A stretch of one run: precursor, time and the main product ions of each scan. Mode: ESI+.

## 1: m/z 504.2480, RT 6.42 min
• 485.3448, 100
• 502.3743, 65
• 501.3734, 47
• 502.2802, 47
• 77.0432, 46
• 200.1060, 46
• 267.1716, 46
• 185.0727, 46
• 381.1859, 46
• 502.3248, 46
• 397.1886, 40
• 233.0989, 39
• 291.2432, 38
• 308.0889, 38
• 478.2780, 38
• 147.0615, 38
• 171.0633, 38
• 184.1694, 38
• 211.1295, 38
• 356.1931, 38
• 371.1653, 38
• 232.0821, 37

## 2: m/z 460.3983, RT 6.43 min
• 460.3989, 100
• 315.1808, 7
• 458.3482, 6
• 458.4008, 4
• 379.1602, 4
• 388.3137, 4
• 457.3143, 3
• 443.3352, 3
• 389.1906, 3
• 441.3171, 3
• 214.1128, 3
• 452.2694, 3
• 166.0943, 3
• 349.1627, 3
• 170.0704, 3
• 155.0596, 3
• 263.2047, 3
• 373.7964, 3
• 155.1811, 2
• 422.1980, 2
• 245.2029, 2
• 392.8977, 2

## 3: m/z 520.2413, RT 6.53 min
• 520.2426, 100
• 498.9890, 12
• 486.3024, 12
• 166.0968, 10
• 442.8631, 8
• 518.2528, 8
• 231.1521, 8
• 392.3246, 8
• 433.4730, 8
• 477.2033, 8
• 498.4938, 8
• 509.4734, 7
• 105.0706, 7
• 316.2748, 7
• 517.2086, 7
• 472.7617, 7
• 518.3872, 7
• 365.1441, 7
• 451.1694, 6
• 502.2487, 6
• 433.1209, 6
• 476.0605, 6

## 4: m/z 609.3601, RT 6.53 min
• 609.3604, 100
• 381.2983, 13
• 592.2629, 10
• 516.6727, 8
• 565.1422, 8
• 437.3352, 7
• 284.0568, 7
• 378.2537, 7
• 488.8601, 7
• 607.4192, 7
• 606.4119, 7
• 219.0803, 7
• 449.3450, 7
• 564.8962, 7
• 575.6850, 6
• 607.5398, 6
• 271.9749, 6
• 276.8941, 6
• 399.1383, 6
• 523.3716, 6
• 288.9279, 6
• 510.7994, 6

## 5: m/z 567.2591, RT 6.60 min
• 565.3302, 100
• 567.2611, 52
• 565.2812, 13
• 549.2490, 12
• 565.2451, 12
• 423.1754, 11
• 386.1875, 10
• 253.1386, 10
• 183.0662, 9
• 254.1457, 9
• 317.1494, 9
• 448.2231, 8
• 128.9557, 8
• 328.0626, 8
• 435.1898, 8
• 484.1407, 8
• 494.2164, 8
• 225.1009, 8
• 404.1877, 8
• 149.0811, 8
• 283.1382, 8
• 507.2472, 8

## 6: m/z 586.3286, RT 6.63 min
• 586.3279, 100
• 208.0856, 11
• 458.2964, 10
• 60.9955, 7
• 387.0442, 7
• 395.7458, 6
• 97.0660, 6
• 568.3192, 6
• 209.1021, 6
• 328.1637, 6
• 335.2537, 6
• 360.2307, 6
• 471.0278, 6
• 249.1389, 6
• 280.1757, 6
• 517.2291, 6
• 556.1930, 6
• 142.0698, 6
• 583.2570, 5
• 209.0149, 5
• 129.0665, 5
• 312.9599, 5

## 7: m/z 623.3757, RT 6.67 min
• 623.3751, 100
• 620.4282, 14
• 423.4114, 13
• 401.1487, 12
• 123.1200, 12
• 459.4436, 12
• 621.4279, 10
• 353.2839, 9
• 545.1153, 9
• 483.1649, 9
• 547.7904, 9
• 518.2481, 9
• 489.1813, 9
• 533.2156, 9
• 576.2150, 9
• 617.2421, 9
• 167.1783, 8
• 273.0394, 8
• 405.3917, 8
• 495.1153, 8
• 610.2850, 8
• 420.8983, 8

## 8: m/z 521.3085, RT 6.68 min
• 521.3074, 100
• 486.2935, 9
• 495.3146, 9
• 518.9733, 9
• 229.0960, 9
• 176.9675, 8
• 382.8466, 8
• 478.9700, 8
• 119.0706, 8
• 244.1660, 7
• 492.7357, 7
• 463.3107, 7
• 183.0555, 7
• 453.1669, 7
• 409.1888, 7
• 447.2759, 7
• 517.3741, 7
• 518.4430, 7
• 397.1288, 7
• 220.0741, 6
• 227.0011, 6
• 489.4829, 6

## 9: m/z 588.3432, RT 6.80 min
• 588.3438, 100
• 586.3297, 30
• 586.4235, 19
• 485.1092, 15
• 585.3156, 15
• 251.2386, 12
• 179.0892, 12
• 336.2675, 11
• 454.7485, 11
• 196.1336, 10
• 286.8881, 10
• 474.3640, 10
• 487.3342, 10
• 585.8726, 10
• 97.0629, 9
• 476.2558, 9
• 133.0829, 9
• 335.2537, 9
• 583.2400, 9
• 231.1580, 9
• 347.6801, 9
• 391.2766, 9

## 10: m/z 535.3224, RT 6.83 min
• 435.2513, 100
• 507.2733, 78
• 535.3252, 58
• 434.2457, 54
• 421.2347, 54
• 508.2747, 27
• 451.2462, 26
• 479.2449, 23
• 420.2234, 18
• 436.2591, 18
• 448.2628, 17
• 494.2653, 16
• 476.2555, 16
• 489.2617, 15
• 533.3705, 15
• 449.3271, 14
• 406.2044, 14
• 422.2355, 14
• 405.2090, 13
• 408.2411, 13
• 493.2643, 12
• 477.2442, 11

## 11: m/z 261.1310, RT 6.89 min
• 261.1299, 100
• 259.2833, 14
• 259.1087, 12
• 240.1274, 7
• 223.1055, 6
• 216.0535, 6
• 259.0781, 5
• 162.9694, 5
• 259.1869, 5
• 223.9528, 5
• 259.2158, 5
• 99.0632, 5
• 257.0956, 4
• 258.2728, 4

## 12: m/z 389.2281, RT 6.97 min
• 389.2298, 100
• 149.0226, 34
• 372.2468, 7
• 261.1612, 7
• 150.0248, 7
• 180.1401, 6
• 323.3036, 6
• 350.6887, 6
• 212.1512, 6
• 333.0851, 6
• 349.1766, 6
• 256.0022, 6
• 329.2533, 6
• 271.1318, 6
• 373.3382, 6
• 387.2279, 6
• 364.6941, 5
• 367.2221, 5
• 348.1069, 5
• 224.0808, 5
• 336.2673, 5
• 133.0835, 5

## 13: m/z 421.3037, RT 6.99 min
• 421.3033, 100
• 419.3196, 42
• 419.2684, 7
• 419.7477, 7
• 220.9311, 6
• 350.2729, 6
• 419.3658, 5
• 418.2588, 5
• 419.1850, 5
• 160.1211, 5
• 325.2713, 5
• 403.3330, 5
• 160.1715, 5
• 419.1035, 5
• 179.0013, 4
• 139.1129, 4
• 378.8266, 4
• 158.9572, 4
• 373.2883, 4
• 194.1983, 4
• 383.2555, 4
• 418.3785, 4

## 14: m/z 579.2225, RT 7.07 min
• 579.2224, 100
• 491.2047, 31
• 493.2129, 18
• 499.2018, 18
• 535.2369, 16
• 477.2234, 12
• 492.2087, 12
• 476.2271, 11
• 473.2256, 11
• 536.2344, 11
• 562.4201, 10
• 180.1055, 9
• 226.9532, 9
• 427.6583, 8
• 539.2160, 8
• 414.2083, 8
• 575.4127, 8
• 357.0234, 7
• 379.1328, 7
• 534.2180, 7
• 133.0859, 7
• 447.2085, 7

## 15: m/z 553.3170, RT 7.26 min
• 553.3176, 100
• 551.2648, 62
• 551.3519, 19
• 507.2712, 12
• 435.2429, 11
• 494.2592, 10
• 461.2331, 6
• 436.2521, 6
• 508.2742, 6
• 463.2788, 5
• 421.2188, 5
• 523.2665, 4
• 465.2528, 4
• 434.2438, 4
• 448.2566, 4
• 492.1168, 4
• 123.0868, 4
• 149.0931, 4
• 425.6804, 4
• 488.3755, 4
• 213.9813, 4
• 520.8287, 4

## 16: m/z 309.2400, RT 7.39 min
• 309.2405, 100
• 307.1866, 9
• 139.0801, 8
• 220.1036, 7
• 221.0435, 5
• 215.1009, 5
• 293.2844, 5
• 251.1190, 5
• 275.2042, 5
• 188.0846, 5
• 290.2588, 5
• 265.0966, 5
• 108.0640, 5
• 307.1077, 5
• 223.1583, 4
• 251.2322, 4
• 306.2120, 4
• 115.0825, 4
• 295.1493, 4
• 196.1279, 4
• 202.0163, 4
• 251.0556, 4

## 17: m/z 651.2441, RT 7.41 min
• 651.2445, 100
• 505.1855, 24
• 550.2215, 20
• 515.2073, 12
• 649.3031, 11
• 533.2039, 10
• 649.4130, 10
• 491.2081, 9
• 249.1420, 9
• 226.9608, 9
• 551.2173, 9
• 577.2951, 8
• 224.8890, 8
• 534.5720, 8
• 605.7601, 8
• 648.4520, 7
• 254.9303, 7
• 530.4341, 7
• 593.3287, 7
• 629.5055, 7
• 572.4755, 7
• 434.4387, 7

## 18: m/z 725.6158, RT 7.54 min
• 374.3022, 100
• 375.3066, 26
• 376.3072, 8
• 712.9618, 4
• 723.4477, 4
• 293.1618, 4
• 311.9047, 4
• 375.0979, 3
• 380.8321, 3
• 292.2901, 3
• 396.2687, 3
• 691.7222, 3
• 383.1583, 3
• 393.2713, 3
• 547.8045, 3
• 332.8675, 3
• 336.9212, 3
• 450.0710, 3
• 452.8577, 3
• 723.5869, 3
• 610.2605, 3
• 316.1863, 3

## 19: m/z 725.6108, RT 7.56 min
• 374.3011, 100
• 375.3082, 22
• 723.4408, 6
• 413.2689, 5
• 377.3134, 5
• 226.9466, 4
• 441.2392, 4
• 120.0847, 4
• 165.0799, 4
• 174.0303, 4
• 307.2157, 4
• 131.0867, 4
• 379.9779, 4
• 236.9062, 4
• 460.9188, 4
• 665.7663, 4
• 337.1073, 4
• 415.2579, 4
• 723.8220, 4
• 214.0135, 4
• 446.7875, 4
• 700.4855, 4

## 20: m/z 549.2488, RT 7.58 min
• 549.2474, 100
• 507.2367, 14
• 481.2522, 12
• 461.1970, 10
• 508.2428, 10
• 520.5154, 9
• 434.2012, 9
• 479.2469, 9
• 331.2387, 9
• 546.3588, 9
• 527.0243, 9
• 390.7174, 8
• 146.0950, 8
• 402.2412, 7
• 547.3273, 7
• 142.0555, 7
• 521.2803, 7
• 181.1002, 7
• 546.4059, 7
• 140.0487, 7
• 478.2053, 7
• 506.2300, 7

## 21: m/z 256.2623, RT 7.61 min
• 256.2621, 100
• 223.1433, 5
• 125.1310, 4
• 221.9705, 4
• 133.0972, 4
• 207.1786, 4
• 145.1032, 4
• 123.1177, 4
• 109.0976, 4
• 168.9274, 4
• 97.0628, 3
• 111.0763, 3
• 195.9188, 3
• 236.0827, 3
• 169.0930, 3
• 189.1669, 3
• 239.1506, 3
• 174.9767, 3
• 202.9054, 3

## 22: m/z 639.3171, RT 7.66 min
• 639.3165, 100
• 596.3228, 10
• 465.2278, 9
• 579.2977, 7
• 566.2864, 7
• 595.3203, 7
• 226.9493, 5
• 567.2911, 5
• 521.4058, 5
• 466.2357, 5
• 478.2162, 4
• 631.3777, 4
• 509.8142, 4
• 522.3012, 4
• 593.3450, 4
• 594.3223, 4
• 581.2944, 4
• 591.1971, 4
• 607.3036, 4
• 535.2345, 4
• 371.1838, 3
• 382.2573, 3

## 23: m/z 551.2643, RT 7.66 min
• 551.2635, 100
• 523.2640, 19
• 533.2578, 12
• 461.2338, 9
• 463.2137, 9
• 534.2584, 9
• 460.2287, 8
• 461.2645, 6
• 464.2109, 6
• 479.2304, 5
• 522.2263, 5
• 537.2493, 5
• 549.2610, 5
• 507.2291, 4
• 508.2246, 4
• 298.1680, 4
• 329.0690, 4
• 549.3132, 4
• 407.2153, 4
• 435.2155, 4
• 226.0872, 4
• 261.1353, 4

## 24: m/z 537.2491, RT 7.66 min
• 537.2471, 100
• 509.2551, 23
• 480.2154, 13
• 535.3250, 12
• 435.2138, 12
• 436.2274, 11
• 510.2619, 9
• 438.2299, 9
• 511.2532, 8
• 449.1963, 8
• 437.2278, 7
• 492.2360, 7
• 509.2122, 7
• 185.1156, 7
• 189.1203, 7
• 465.2714, 7
• 481.2628, 7
• 280.2520, 6
• 260.8845, 6
• 505.3751, 6
• 136.0710, 6
• 508.1977, 6

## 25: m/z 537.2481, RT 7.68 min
• 537.2478, 100
• 509.2548, 20
• 510.2544, 15
• 449.2030, 5
• 409.2347, 5
• 437.2323, 5
• 481.2606, 4
• 410.2360, 4
• 494.2303, 4
• 450.1932, 4
• 421.1967, 3
• 535.3220, 3
• 438.2366, 3
• 522.2596, 3
• 407.1819, 3
• 535.2310, 3
• 436.2230, 3
• 480.2119, 3
• 508.2163, 3
• 511.2506, 3
• 451.2128, 3
• 435.2123, 2

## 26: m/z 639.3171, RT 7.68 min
• 639.3201, 100
• 595.3256, 50
• 465.2307, 39
• 566.2824, 24
• 596.3295, 22
• 467.2380, 14
• 522.2937, 13
• 523.3038, 13
• 391.6780, 12
• 495.2389, 12
• 594.3107, 11
• 308.2246, 11
• 629.8498, 11
• 580.2932, 11
• 401.9341, 10
• 517.4823, 10
• 413.2630, 9
• 567.3016, 9
• 387.0949, 9
• 404.9282, 9
• 421.2347, 9
• 562.2875, 9

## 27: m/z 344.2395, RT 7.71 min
• 344.2370, 100
• 327.2051, 16
• 263.2032, 10
• 236.8754, 10
• 235.1357, 9
• 269.1788, 9
• 307.2260, 9
• 342.2166, 9
• 172.9738, 8
• 217.2163, 8
• 274.1024, 8
• 342.3029, 8
• 152.9895, 8
• 263.7049, 8
• 333.2388, 8
• 156.0299, 8
• 286.0991, 8
• 111.1140, 7
• 163.0760, 7
• 257.7182, 7
• 342.2679, 7
• 241.1090, 7

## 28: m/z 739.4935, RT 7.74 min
• 671.5068, 100
• 672.5070, 53
• 693.4808, 18
• 572.3942, 9
• 233.0985, 9
• 107.9667, 8
• 673.5089, 8
• 509.4549, 7
• 129.1026, 7
• 731.7251, 7
• 272.1749, 6
• 388.1646, 6
• 380.3348, 6
• 554.7010, 6
• 239.1107, 6
• 349.2365, 6
• 469.3832, 6
• 670.6278, 6
• 737.4869, 6
• 254.1427, 6
• 468.3274, 6
• 630.2994, 6

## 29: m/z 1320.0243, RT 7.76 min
• 671.5048, 100
• 672.5078, 50
• 673.5131, 11
• 355.2470, 3
• 668.9959, 3
• 580.2928, 3
• 1144.8368, 3
• 493.4032, 3
• 669.9794, 3
• 671.4315, 3
• 1260.2479, 3
• 671.3194, 3
• 509.4375, 3
• 988.0038, 3
• 646.0164, 2
• 649.5267, 2
• 1001.9028, 2
• 1277.2617, 2
• 993.7927, 2
• 130.0430, 2
• 303.1863, 2
• 673.7090, 2

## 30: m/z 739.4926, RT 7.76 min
• 671.5063, 100
• 672.5103, 55
• 673.5126, 27
• 693.4910, 20
• 694.4865, 19
• 531.4138, 11
• 737.5087, 11
• 733.8110, 11
• 134.1142, 10
• 104.9931, 10
• 737.4533, 10
• 674.5546, 9
• 668.0592, 9
• 698.3889, 9
• 460.2359, 8
• 535.1478, 8
• 687.4837, 8
• 283.1787, 8
• 669.4643, 8
• 121.0617, 8
• 370.2953, 8
• 217.0788, 8

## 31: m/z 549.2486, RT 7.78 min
• 549.2480, 100
• 521.2553, 19
• 522.2622, 9
• 421.2349, 8
• 493.2587, 8
• 433.1996, 6
• 434.2087, 6
• 420.2361, 5
• 461.1936, 4
• 533.2621, 4
• 450.2365, 4
• 269.0404, 4
• 304.6886, 3
• 411.7130, 3
• 547.4785, 3
• 494.2660, 3
• 524.2787, 3
• 537.6829, 3
• 271.0338, 3
• 355.1494, 3
• 436.9565, 3
• 478.2299, 3

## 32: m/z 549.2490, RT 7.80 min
• 549.2476, 100
• 521.2490, 19
• 452.2183, 13
• 477.2237, 13
• 476.2159, 11
• 546.3851, 10
• 522.2537, 10
• 503.2528, 9
• 461.2341, 8
• 533.2524, 7
• 547.4719, 7
• 449.2437, 7
• 269.0300, 7
• 434.2381, 7
• 288.9278, 7
• 447.2208, 6
• 531.2557, 6
• 421.2326, 6
• 545.3941, 6
• 534.2690, 6
• 547.3340, 6
• 509.2262, 6

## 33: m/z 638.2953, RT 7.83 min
• 638.2965, 100
• 620.2853, 95
• 621.2846, 44
• 547.2551, 21
• 503.2416, 18
• 520.2729, 18
• 530.2522, 15
• 518.2480, 13
• 622.2916, 13
• 435.1653, 12
• 546.2587, 12
• 465.2234, 10
• 564.2631, 9
• 501.2284, 9
• 537.2803, 8
• 502.2412, 8
• 536.2670, 8
• 548.2561, 7
• 484.2330, 7
• 487.2162, 7
• 636.3203, 7
• 485.2369, 7

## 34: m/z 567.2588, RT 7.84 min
• 567.2605, 100
• 523.2681, 26
• 549.2506, 24
• 550.2534, 17
• 539.2686, 16
• 538.2561, 14
• 565.2612, 14
• 465.2241, 13
• 495.2774, 13
• 476.2227, 12
• 524.2635, 11
• 450.2457, 11
• 478.2734, 11
• 466.2273, 11
• 435.2232, 11
• 496.2802, 10
• 467.2372, 10
• 475.2141, 9
• 362.9254, 9
• 310.1602, 9
• 123.8853, 8
• 521.2515, 8

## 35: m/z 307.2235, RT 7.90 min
• 307.2228, 100
• 305.1563, 84
• 259.2446, 22
• 149.0213, 17
• 305.2689, 12
• 215.0835, 11
• 151.1490, 11
• 155.1438, 11
• 305.2029, 10
• 205.1086, 10
• 245.1528, 10
• 165.8839, 9
• 177.1623, 9
• 230.8677, 8
• 237.9213, 8
• 172.0982, 8
• 172.1164, 8
• 158.9598, 8
• 222.9057, 7
• 287.2332, 5

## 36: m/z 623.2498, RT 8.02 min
• 623.2498, 100
• 536.2404, 28
• 491.2060, 14
• 563.2280, 8
• 537.2455, 6
• 461.2311, 5
• 492.2119, 5
• 477.2309, 5
• 521.2227, 5
• 478.2289, 4
• 620.4839, 4
• 501.2234, 4
• 337.1733, 3
• 479.2344, 3
• 519.2277, 3
• 621.2383, 3
• 545.2111, 3
• 546.2226, 3
• 520.2465, 3
• 522.6296, 3
• 551.2590, 3
• 581.0649, 3

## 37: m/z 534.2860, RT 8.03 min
• 534.2862, 100
• 506.2882, 16
• 461.2294, 13
• 518.2668, 12
• 462.2363, 8
• 447.2115, 8
• 531.3474, 7
• 491.2789, 6
• 292.9097, 6
• 448.2064, 6
• 149.0812, 6
• 475.2597, 6
• 129.9908, 6
• 517.2559, 5
• 321.2495, 5
• 446.2376, 5
• 495.3014, 5
• 520.2800, 5
• 434.2010, 5
• 448.2473, 5
• 369.1663, 5
• 435.2556, 5

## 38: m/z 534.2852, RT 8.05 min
• 534.2848, 100
• 506.2881, 9
• 447.2182, 7
• 461.2357, 6
• 507.2983, 6
• 226.9520, 5
• 158.9597, 4
• 435.2583, 4
• 531.3581, 4
• 531.4429, 3
• 171.1750, 3
• 419.2093, 3
• 210.1240, 3
• 517.2539, 3
• 532.3423, 3
• 463.2396, 3
• 519.4084, 3
• 479.2180, 3
• 531.3245, 3
• 334.6525, 3
• 468.3727, 3
• 475.2423, 3

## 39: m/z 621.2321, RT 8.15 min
• 621.2365, 100
• 474.2367, 52
• 619.2178, 52
• 490.2290, 42
• 475.2391, 34
• 473.2265, 32
• 500.2130, 29
• 472.2296, 28
• 498.2008, 25
• 534.2221, 25
• 532.2105, 24
• 484.1888, 23
• 619.4540, 19
• 535.2296, 15
• 347.2607, 13
• 489.2260, 12
• 339.1750, 12
• 501.2140, 12
• 473.1747, 12
• 284.2947, 11
• 330.1494, 11
• 489.1924, 11

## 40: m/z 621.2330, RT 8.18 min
• 621.2322, 100
• 619.2191, 63
• 474.2426, 49
• 499.2104, 22
• 500.2158, 22
• 501.2159, 19
• 618.3672, 16
• 618.4042, 16
• 471.2186, 16
• 475.2502, 15
• 473.2315, 14
• 487.2126, 14
• 497.1923, 13
• 490.2366, 12
• 534.2289, 12
• 472.2202, 11
• 532.2147, 11
• 498.1971, 11
• 358.2313, 11
• 457.2076, 11
• 470.0950, 11
• 561.2040, 10

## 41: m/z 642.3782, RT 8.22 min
• 610.3533, 100
• 611.3546, 72
• 639.4093, 39
• 642.3754, 19
• 226.9420, 19
• 640.4116, 16
• 612.3548, 15
• 435.2544, 13
• 434.2398, 12
• 304.8901, 11
• 425.3278, 11
• 640.4966, 11
• 162.0662, 10
• 253.1001, 10
• 353.2428, 10
• 361.1985, 10
• 432.7440, 10
• 492.3735, 10
• 487.7342, 9
• 226.0995, 9
• 625.4277, 9
• 639.2052, 9

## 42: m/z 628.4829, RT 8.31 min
• 628.4837, 100
• 301.1403, 23
• 424.8935, 16
• 149.0251, 15
• 552.2849, 14
• 499.2553, 14
• 208.0835, 13
• 533.8496, 12
• 625.3791, 12
• 610.3779, 12
• 143.1083, 12
• 220.9335, 12
• 609.4342, 12
• 351.0055, 11
• 625.4471, 11
• 626.5674, 11
• 158.9586, 11
• 253.8763, 11
• 623.6614, 11
• 156.0324, 11
• 503.2344, 11
• 529.2839, 11

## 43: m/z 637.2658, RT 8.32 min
• 637.2648, 100
• 536.2411, 27
• 491.2062, 18
• 537.2462, 10
• 477.2242, 7
• 492.2106, 6
• 563.2283, 5
• 519.2465, 4
• 501.2301, 3
• 538.2403, 3
• 564.2351, 3
• 503.2355, 3
• 521.2122, 3
• 362.9256, 2
• 502.2333, 2
• 478.2320, 2
• 493.2285, 2
• 535.2277, 2
• 226.9476, 2
• 520.2380, 2
• 547.2264, 2
• 565.2635, 2

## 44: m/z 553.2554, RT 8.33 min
• 553.2568, 100
• 551.3572, 15
• 419.1825, 14
• 428.3784, 10
• 115.9573, 10
• 158.0776, 9
• 538.0007, 9
• 551.4692, 9
• 138.0959, 8
• 313.2661, 8
• 539.2709, 8
• 403.1718, 7
• 538.5074, 7
• 550.5067, 7
• 352.9021, 7
• 418.8629, 7
• 424.1543, 7
• 464.2060, 7
• 534.2588, 7
• 451.2450, 7
• 475.3003, 7
• 521.2468, 7

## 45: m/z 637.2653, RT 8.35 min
• 637.2646, 100
• 536.2405, 16
• 491.2078, 13
• 537.2433, 10
• 563.2265, 5
• 492.2105, 4
• 478.2348, 3
• 477.2253, 3
• 519.2405, 3
• 502.2310, 3
• 565.2729, 3
• 493.2101, 3
• 501.2297, 2
• 521.2148, 2
• 566.2755, 2
• 226.9521, 2
• 503.2107, 1
• 433.2430, 1
• 565.2385, 1
• 569.3216, 1
• 493.2520, 1
• 564.2390, 1

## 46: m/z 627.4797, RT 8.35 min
• 627.4786, 100
• 289.9263, 4
• 185.0426, 4
• 224.8829, 4
• 583.3164, 3
• 523.2531, 3
• 607.4606, 3
• 611.4534, 3
• 624.8548, 3
• 354.8902, 3
• 368.2257, 3
• 297.1174, 3
• 336.9427, 2
• 357.2788, 2
• 623.3880, 2
• 625.4924, 2
• 238.0746, 2
• 288.9140, 2
• 329.1845, 2
• 371.2375, 2
• 553.2675, 2
• 624.4717, 2

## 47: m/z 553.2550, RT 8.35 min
• 553.2553, 100
• 551.3535, 21
• 419.1873, 10
• 434.8908, 10
• 271.1088, 9
• 413.2040, 8
• 493.2566, 8
• 361.0014, 8
• 121.9523, 7
• 299.3308, 7
• 477.2332, 7
• 482.2620, 7
• 201.0894, 7
• 436.2241, 7
• 550.3021, 7
• 450.1971, 6
• 487.3909, 6
• 550.4511, 6
• 406.1946, 6
• 550.5090, 6
• 426.9832, 6
• 533.2752, 6

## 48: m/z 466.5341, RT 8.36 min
• 466.5301, 100
• 184.0044, 8
• 463.2969, 8
• 242.2848, 7
• 464.4033, 7
• 190.9008, 7
• 133.0880, 7
• 239.2307, 7
• 444.2416, 7
• 249.1764, 6
• 300.2632, 6
• 338.2445, 6
• 310.1248, 6
• 365.1198, 6
• 464.3475, 6
• 433.4518, 6
• 336.3037, 6
• 361.1641, 6
• 423.2162, 6
• 149.0227, 5
• 255.0922, 5
• 421.0939, 5

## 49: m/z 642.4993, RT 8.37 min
• 642.4973, 100
• 640.4054, 13
• 639.4078, 9
• 639.4837, 9
• 492.2140, 9
• 639.9948, 8
• 539.2664, 7
• 479.2222, 7
• 640.4819, 7
• 639.2552, 7
• 308.2560, 6
• 236.1470, 6
• 245.1152, 6
• 640.3472, 6
• 453.4037, 6
• 626.3781, 6
• 440.2279, 5
• 490.1012, 5
• 384.9520, 5
• 268.1252, 5
• 313.1956, 5
• 570.6955, 5

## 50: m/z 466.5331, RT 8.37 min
• 466.5331, 100
• 463.2683, 21
• 364.7357, 8
• 421.9888, 8
• 464.2690, 8
• 298.1749, 8
• 463.7766, 7
• 402.3411, 7
• 211.0568, 7
• 263.9441, 7
• 140.0699, 7
• 423.2408, 6
• 449.3108, 6
• 218.9534, 6
• 266.2546, 6
• 413.2728, 6
• 445.4128, 6
• 328.1418, 6
• 331.0975, 6
• 240.2723, 6
• 242.2798, 6
• 272.1913, 6

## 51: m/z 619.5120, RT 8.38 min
• 487.4725, 100
• 488.4743, 43
• 433.4378, 29
• 451.4545, 22
• 415.4260, 19
• 434.4439, 18
• 469.4624, 16
• 452.4506, 14
• 470.4708, 11
• 123.1143, 10
• 95.0842, 9
• 110.1051, 8
• 547.2249, 8
• 617.4197, 7
• 344.2519, 7
• 177.0600, 7
• 480.4559, 6
• 252.2457, 6
• 482.3205, 6
• 520.2658, 6
• 263.2849, 6
• 459.2324, 6

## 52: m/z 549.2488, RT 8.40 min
• 549.2495, 100
• 521.2547, 23
• 433.2016, 14
• 493.2710, 12
• 420.2367, 10
• 461.1998, 8
• 449.2885, 7
• 405.9580, 7
• 546.4644, 7
• 513.4562, 6
• 524.2546, 6
• 462.1987, 6
• 463.2460, 5
• 520.2103, 5
• 254.2982, 5
• 279.0273, 5
• 280.1521, 5
• 547.4017, 5
• 135.0491, 5
• 287.1357, 5
• 490.2246, 5
• 279.1935, 5

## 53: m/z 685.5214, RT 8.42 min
• 685.5207, 100
• 683.4390, 5
• 683.4943, 4
• 509.4491, 4
• 626.4652, 2
• 599.1890, 2
• 670.6274, 2
• 510.4472, 2
• 517.7446, 1
• 628.5664, 1
• 683.0092, 1
• 263.7210, 1
• 352.2630, 1
• 363.2585, 1
• 147.0467, 1
• 587.7275, 1
• 105.0684, 1
• 682.5132, 1
• 353.2835, 1
• 357.1470, 1
• 615.3627, 1
• 625.4915, 1

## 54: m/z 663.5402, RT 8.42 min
• 487.4707, 100
• 488.4732, 33
• 433.4385, 30
• 469.4601, 16
• 451.4469, 14
• 470.4614, 13
• 434.4414, 11
• 415.4244, 10
• 416.4314, 9
• 452.4521, 8
• 663.5433, 8
• 628.4020, 4
• 489.4737, 4
• 138.1392, 4
• 97.1018, 4
• 109.0292, 4
• 111.1169, 4
• 159.0643, 4
• 109.0992, 4
• 490.4771, 4
• 95.0845, 4
• 431.4113, 3

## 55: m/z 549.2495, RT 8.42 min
• 549.2484, 100
• 521.2552, 12
• 461.1974, 11
• 493.2563, 11
• 522.2506, 6
• 420.2291, 5
• 421.2386, 5
• 546.4598, 5
• 448.2175, 5
• 462.1986, 5
• 430.1101, 4
• 434.1927, 4
• 478.2350, 4
• 491.2076, 4
• 475.2133, 4
• 411.8658, 3
• 422.1726, 3
• 139.0354, 3
• 492.2079, 3
• 316.1540, 3
• 433.1985, 3
• 435.1770, 3

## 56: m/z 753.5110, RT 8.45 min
• 685.5184, 100
• 686.5236, 36
• 707.5049, 23
• 687.5308, 11
• 753.5110, 7
• 317.2132, 6
• 708.4876, 6
• 528.1490, 6
• 717.7306, 6
• 228.1028, 5
• 420.3388, 5
• 266.9663, 5
• 207.1429, 5
• 509.5043, 4
• 685.9965, 4
• 425.3111, 4
• 469.2798, 4
• 531.4198, 4
• 581.2947, 4
• 615.7789, 4
• 544.3020, 4
• 688.5156, 4

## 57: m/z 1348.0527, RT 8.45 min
• 685.5219, 100
• 686.5235, 39
• 687.5251, 11

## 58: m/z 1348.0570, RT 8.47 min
• 685.5219, 100
• 686.5243, 61
• 687.5241, 10
• 686.6135, 3
• 688.5191, 3
• 827.4086, 2

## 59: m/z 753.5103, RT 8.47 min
• 685.5208, 100
• 686.5257, 44
• 687.5253, 15
• 707.5027, 15
• 708.5089, 8
• 750.4957, 5
• 688.5159, 5
• 682.4307, 5
• 686.2956, 5
• 750.6078, 5
• 439.2057, 5
• 629.4106, 5
• 749.3815, 4
• 121.0967, 4
• 152.0679, 4
• 219.1273, 4
• 737.5892, 4
• 501.3969, 4
• 502.1414, 4
• 751.7861, 4
• 226.9549, 4
• 619.2857, 4

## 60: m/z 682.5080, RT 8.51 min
• 509.4527, 100
• 351.2464, 62
• 292.2355, 52
• 401.9183, 52
• 369.2617, 51
• 509.9854, 51
• 680.3579, 51
• 110.0300, 50
• 680.5084, 49
• 437.2850, 48
• 352.7603, 47
• 607.5886, 47
• 662.5403, 47
• 165.1004, 45
• 177.0893, 45
• 490.4938, 45
• 558.3165, 45
• 584.1054, 45
• 660.6974, 45
• 665.4327, 45
• 500.4169, 44
• 564.2339, 44

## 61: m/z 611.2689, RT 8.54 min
• 611.2682, 100
• 535.2682, 42
• 447.2165, 41
• 461.2335, 34
• 462.2352, 24
• 581.2606, 19
• 609.3494, 17
• 254.9017, 14
• 448.2206, 13
• 463.2526, 13
• 608.5356, 12
• 581.9860, 12
• 609.2527, 11
• 548.2688, 11
• 364.0711, 10
• 348.3521, 10
• 207.1144, 10
• 404.9043, 10
• 102.0931, 10
• 226.9552, 9
• 583.2668, 9
• 592.8585, 9

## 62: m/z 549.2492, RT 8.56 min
• 549.2477, 100
• 547.2268, 8
• 476.2122, 5
• 438.2412, 4
• 546.4719, 4
• 547.3488, 4
• 488.2087, 4
• 464.2256, 4
• 546.4107, 4
• 226.9488, 4
• 520.2045, 4
• 399.8182, 3
• 166.1120, 3
• 390.7491, 3
• 448.2341, 3
• 521.2510, 3
• 232.1212, 3
• 392.9237, 3
• 407.1500, 3
• 345.0243, 3
• 461.1966, 3
• 533.2797, 3

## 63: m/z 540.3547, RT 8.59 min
• 540.3537, 100
• 529.8783, 17
• 537.3502, 12
• 265.9592, 11
• 537.4332, 11
• 267.1745, 9
• 529.3645, 9
• 316.9757, 9
• 429.0008, 9
• 410.2722, 9
• 243.1530, 8
• 537.8796, 8
• 133.0963, 8
• 538.3788, 8
• 435.1773, 7
• 538.2495, 7
• 313.2203, 7
• 322.2345, 7
• 264.2773, 7
• 151.0119, 7
• 331.2932, 7
• 497.7889, 7

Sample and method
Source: Cyanobacteria
Instrument: maXis
Preparation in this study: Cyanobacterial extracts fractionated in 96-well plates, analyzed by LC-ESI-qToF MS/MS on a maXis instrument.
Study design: A library of chromatographic fractions from cyanobacteria collections was profiled by LC-MS/MS for molecular networking and natural product discovery. Runs are plate-well fractions plus DMSO and solvent blanks; no treatment comparison is designed.
Method: LC-ESI-qToF MS/MS, maXis
Data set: Cyanobacteria
